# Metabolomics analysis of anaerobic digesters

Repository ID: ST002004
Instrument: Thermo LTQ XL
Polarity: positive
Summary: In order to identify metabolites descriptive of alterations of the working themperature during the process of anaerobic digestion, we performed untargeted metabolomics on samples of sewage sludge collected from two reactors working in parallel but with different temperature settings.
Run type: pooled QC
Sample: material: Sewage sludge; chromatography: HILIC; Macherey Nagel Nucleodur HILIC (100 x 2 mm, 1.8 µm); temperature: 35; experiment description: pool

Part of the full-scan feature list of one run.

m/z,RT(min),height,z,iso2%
358.368,6.84,3.6e4,1,-
474.290,6.84,2.3e4,-,-
282.048,6.84,1.7e4,-,-
513.230,6.84,1.3e4,-,-
495.219,6.84,8.3e3,-,-
165.109,6.85,7.3e4,-,-
216.159,6.85,1.2e4,-,-
223.074,6.85,1.1e4,-,-
286.106,6.85,1.1e4,-,-
286.107,6.85,9.5e3,-,-
300.289,6.90,1.1e5,1,-
304.300,6.90,1.9e4,-,-
275.270,6.90,1.9e4,-,-
274.296,6.90,9.5e3,-,-
274.265,6.91,3.2e4,-,-
358.343,6.91,3.0e4,-,-
701.510,6.91,1.0e4,-,-
111.066,6.93,3.4e4,-,-
243.287,6.93,3.0e4,-,-
286.274,6.93,2.8e4,-,-
275.271,6.93,1.7e4,-,-
274.238,6.93,1.6e4,-,-
672.491,6.93,1.5e4,2,-
276.278,6.93,9.6e3,-,-
328.321,6.94,3.0e4,-,-
614.447,6.94,1.9e4,-,-
146.980,6.94,1.8e4,-,-
262.237,6.94,1.6e4,-,-
272.258,6.96,1.5e5,1,16
330.311,6.97,2.6e4,-,-
643.469,6.97,2.0e4,2,-
286.120,6.99,1.5e4,-,-
614.948,6.99,1.5e4,2,-
242.284,7.00,2.8e5,-,-
258.242,7.00,2.4e5,1,-
368.425,7.00,3.8e4,1,-
316.296,7.00,2.1e4,-,-
83.060,7.00,1.3e4,-,-
556.404,7.02,3.8e4,2,-
274.294,7.02,1.5e4,-,-
274.257,7.02,1.4e4,-,-
164.116,7.02,1.2e4,-,-
520.331,7.03,7.2e4,1,-
274.282,7.03,4.4e4,1,110
527.383,7.03,3.0e4,2,-
274.262,7.03,2.5e4,-,-
541.261,7.03,2.2e4,-,-
274.290,7.03,2.1e4,-,-
585.425,7.03,2.1e4,2,-
274.301,7.03,8.3e3,-,-
553.209,7.03,8.0e3,-,-
165.109,7.05,1.1e5,-,-
113.071,7.05,1.1e4,-,-
212.118,7.05,1.0e4,-,-
146.094,7.05,9.0e3,-,-
284.098,7.06,2.1e5,1,-
498.362,7.06,2.2e4,2,-
356.352,7.06,2.0e4,-,-
390.357,7.08,3.2e4,-,-
536.326,7.08,3.0e4,-,-
176.139,7.08,2.2e4,-,-
313.154,7.08,1.4e4,-,-
346.331,7.08,1.1e4,-,-
279.159,7.08,1.1e4,-,-
120.966,7.08,9.1e3,-,-
267.172,7.08,8.5e3,-,-
392.254,7.08,8.3e3,-,-
318.300,7.09,2.6e5,1,-
322.055,7.09,4.8e4,-,-
330.336,7.09,4.7e4,-,-
438.378,7.09,1.2e4,-,-
344.315,7.09,8.0e3,-,-
302.305,7.11,7.9e4,1,-
246.242,7.11,5.5e4,1,-
372.347,7.11,3.2e4,-,-
260.222,7.11,1.3e4,-,-
170.128,7.11,1.0e4,-,-
212.086,7.11,1.0e4,-,-
60.044,7.12,2.9e5,-,-
164.106,7.12,3.2e4,-,-
746.526,7.12,8.1e3,-,-
118.086,7.14,5.1e4,-,-
370.331,7.14,3.5e4,1,-
344.167,7.14,3.1e4,-,-
371.265,7.14,2.0e4,-,-
429.318,7.14,1.8e4,-,-
164.119,7.14,7.9e3,-,-
325.072,7.15,1.6e4,-,-
234.206,7.15,1.1e4,-,-
131.162,7.15,7.9e3,-,-
362.326,7.17,1.1e4,-,-
83.060,7.18,1.4e4,-,-
518.316,7.20,2.0e4,-,-
398.001,7.20,1.3e4,-,-
557.256,7.20,1.2e4,-,-
178.125,7.20,1.2e4,-,-
164.140,7.20,9.5e3,-,-
244.263,7.21,8.7e4,1,-
325.073,7.21,1.7e4,-,-
562.342,7.21,1.4e4,-,-
228.268,7.21,1.0e4,-,-
260.258,7.23,1.2e4,-,-
124.094,7.23,1.0e4,-,-
214.253,7.23,9.0e3,-,-
314.268,7.23,8.4e3,-,-
60.044,7.24,3.6e5,-,-
69.044,7.24,2.0e4,-,-
288.253,7.26,1.2e5,1,-
164.106,7.26,4.4e4,-,-
572.399,7.26,1.7e4,-,-
326.068,7.26,1.4e4,-,-
150.094,7.26,9.3e3,-,-
246.206,7.27,1.9e5,-,-
564.357,7.27,7.3e4,1,-
218.211,7.27,5.4e4,-,-
112.050,7.27,1.9e4,-,-
286.106,7.27,1.7e4,-,-
101.072,7.27,1.4e4,-,-
200.237,7.29,3.7e4,-,-
585.287,7.29,2.5e4,-,-
114.091,7.29,1.9e4,-,-
630.442,7.29,9.8e3,-,-
513.368,7.29,8.1e3,-,-
514.357,7.30,1.8e4,-,-
601.281,7.30,1.8e4,-,-
476.304,7.30,8.6e3,-,-
64.015,7.32,5.2e4,-,-
258.279,7.32,1.9e4,-,-
378.238,7.32,1.7e4,-,-
81.044,7.32,1.5e4,-,-
321.152,7.32,1.4e4,-,-
334.295,7.33,6.4e4,1,-
247.209,7.33,2.6e4,-,-
186.221,7.33,2.5e4,-,-
302.269,7.33,1.9e4,-,-
456.316,7.33,1.3e4,-,-
207.159,7.33,1.3e4,-,-
204.141,7.33,1.0e4,-,-
398.003,7.33,9.7e3,-,-
392.253,7.33,9.6e3,-,-
359.220,7.35,2.9e4,-,-
359.211,7.35,1.7e4,-,-
225.134,7.35,9.2e3,-,-
214.252,7.35,9.0e3,-,-
316.196,7.36,2.4e4,-,-
146.094,7.36,1.7e4,-,-
268.097,7.37,2.5e4,-,-
609.175,7.37,1.3e4,-,-
370.295,7.37,1.2e4,-,-
398.274,7.37,1.1e4,-,-
359.239,7.39,5.3e4,2,-
118.086,7.39,2.4e4,-,-
164.104,7.39,2.2e4,-,-
720.469,7.39,1.2e4,-,-
166.114,7.39,1.1e4,-,-
164.049,7.39,1.1e4,-,-
287.116,7.40,1.3e5,-,-
361.730,7.40,2.1e4,-,-
286.273,7.42,6.7e4,-,-
337.125,7.42,2.5e4,-,-
164.116,7.42,2.1e4,-,-
606.368,7.42,1.5e4,-,-
403.229,7.42,1.3e4,-,-
164.171,7.42,1.1e4,-,-
194.654,7.42,8.8e3,-,-
164.119,7.42,8.7e3,-,-
608.384,7.43,7.0e4,1,-
64.015,7.43,4.2e4,-,-
166.112,7.43,1.3e4,-,-
130.159,7.45,3.1e5,1,-
629.313,7.45,3.9e4,-,-
164.114,7.45,2.7e4,-,-
679.489,7.45,1.4e4,-,-
306.264,7.45,1.3e4,-,-
580.352,7.46,2.6e4,-,-
359.221,7.48,4.0e4,2,-
739.574,7.48,1.7e4,-,-
501.784,7.48,1.5e4,2,-
289.113,7.48,1.0e4,-,-
123.091,7.49,1.9e5,-,-
165.109,7.49,1.5e5,-,-
279.170,7.49,1.1e5,-,-
319.115,7.49,8.4e4,-,-
114.091,7.49,2.1e4,-,-
124.087,7.49,1.2e4,-,-
361.161,7.49,9.8e3,-,-
372.347,7.49,9.1e3,-,-
60.044,7.51,3.2e5,-,-
390.357,7.51,2.3e4,-,-
274.237,7.51,2.1e4,-,-
204.141,7.51,1.2e4,-,-
178.125,7.51,1.1e4,-,-
345.188,7.52,1.8e4,-,-
399.358,7.52,1.6e4,-,-
202.216,7.52,1.1e4,-,-
298.186,7.54,8.5e4,-,-
391.284,7.54,1.3e4,-,-
704.503,7.54,1.2e4,-,-
263.149,7.54,1.0e4,-,-
562.341,7.54,9.3e3,-,-
